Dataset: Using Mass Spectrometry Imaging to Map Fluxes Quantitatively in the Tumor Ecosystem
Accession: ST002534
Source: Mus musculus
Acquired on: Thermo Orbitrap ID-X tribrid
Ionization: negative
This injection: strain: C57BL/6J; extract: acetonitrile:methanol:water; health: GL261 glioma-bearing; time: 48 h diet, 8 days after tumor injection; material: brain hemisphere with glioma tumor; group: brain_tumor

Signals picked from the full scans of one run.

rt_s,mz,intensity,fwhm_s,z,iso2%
591,105.936,5.0e3,37,-,-
591,110.025,4.9e3,8,-,-
591,85.030,4.1e3,25,-,-
591,129.056,1.7e3,43,-,-
591,196.926,1.7e3,12,-,-
591,418.030,1.6e3,8,-,-
593,159.527,6.1e3,10,-,-
593,91.040,3.5e3,55,-,-
595,194.906,2.1e4,27,-,-
595,100.986,6.2e3,8,-,-
595,83.025,6.2e3,10,-,-
595,93.019,4.8e3,27,-,-
595,117.929,3.9e3,33,-,-
595,111.009,2.5e3,21,-,-
595,117.019,2.5e3,66,-,-
595,129.019,2.2e3,31,-,-
595,160.949,1.6e3,37,-,-
597,157.123,5.1e3,23,-,-
597,570.850,3.2e3,16,-,-
597,116.072,2.2e3,51,-,-
597,125.900,2.0e3,8,-,-
597,116.035,1.8e3,12,-,-
597,113.036,1.7e3,35,-,-
599,94.990,9.0e3,8,-,-
599,90.971,4.6e3,12,-,-
599,74.025,2.5e3,27,-,-
599,96.009,2.4e3,25,-,-
601,112.052,1.8e4,12,-,-
601,88.040,8.4e3,83,-,-
601,96.977,5.7e3,17,-,-
601,121.041,4.6e3,90,-,-
601,93.019,4.5e3,16,-,-
601,256.872,3.6e3,19,-,-
601,148.040,3.2e3,33,-,-
601,80.965,3.0e3,16,-,-
601,179.056,2.7e3,17,-,-
601,274.877,2.6e3,12,-,-
601,162.982,2.4e3,45,-,-
601,172.958,2.4e3,12,-,-
601,327.840,2.2e3,21,-,-
601,192.023,2.0e3,16,-,-
601,171.103,1.8e3,12,-,-
603,726.796,4.2e3,35,-,-
603,124.040,2.5e3,54,-,-
603,142.051,2.0e3,102,-,-
603,170.997,1.8e3,19,-,-
603,116.959,1.8e3,62,-,-
603,677.847,1.5e3,16,-,-
604,234.920,7.5e3,16,-,-
604,100.986,6.4e3,12,-,-
604,196.976,5.1e3,12,-,-
604,374.866,3.8e3,68,-,-
606,91.021,1.8e4,8,-,-
606,103.038,6.7e3,12,-,-
606,123.902,6.4e3,27,-,-
606,550.831,5.7e3,70,-,-
606,96.977,4.7e3,8,-,-
606,760.904,2.4e3,45,-,-
608,86.975,1.9e4,49,-,-
608,157.949,5.7e3,12,-,-
608,75.009,3.6e3,59,-,-
608,111.009,2.2e3,29,-,-
608,105.044,1.6e3,29,-,-
608,129.056,1.5e3,25,-,-
610,80.965,3.0e3,21,-,-
610,87.003,2.3e3,12,-,-
610,111.020,2.1e3,102,-,-
610,702.846,2.1e3,51,-,-
610,93.035,1.6e3,49,-,-
610,637.829,1.5e3,37,-,-
612,87.009,5.9e3,21,-,-
612,125.900,2.8e3,17,-,-
612,118.918,2.1e3,64,-,-
612,74.991,2.0e3,27,-,-
612,116.035,1.9e3,25,-,-
612,528.889,1.9e3,21,-,-
612,655.866,1.8e3,31,-,-
612,171.139,1.8e3,111,-,-
614,112.052,1.9e4,200,-,-
614,94.990,8.1e3,18,-,-
614,96.960,5.5e3,17,-,-
614,118.999,4.8e3,10,-,-
614,549.849,4.7e3,92,-,-
614,724.831,3.7e3,51,-,-
614,200.953,3.0e3,45,-,-
614,74.025,2.6e3,18,-,-
614,93.009,2.5e3,35,-,-
614,746.815,2.2e3,39,-,-
614,190.983,2.2e3,10,-,-
614,149.009,1.8e3,14,-,-
614,450.876,1.6e3,23,-,-
616,93.001,3.3e4,29,-,-
616,281.340,5.8e3,16,-,-
616,272.883,4.5e3,14,-,-
616,172.958,4.4e3,12,-,-
616,114.934,3.0e3,16,-,-
616,179.056,2.5e3,14,-,-
618,148.040,3.0e3,25,-,-
618,87.003,1.7e3,14,-,-
618,648.819,1.6e3,57,-,-
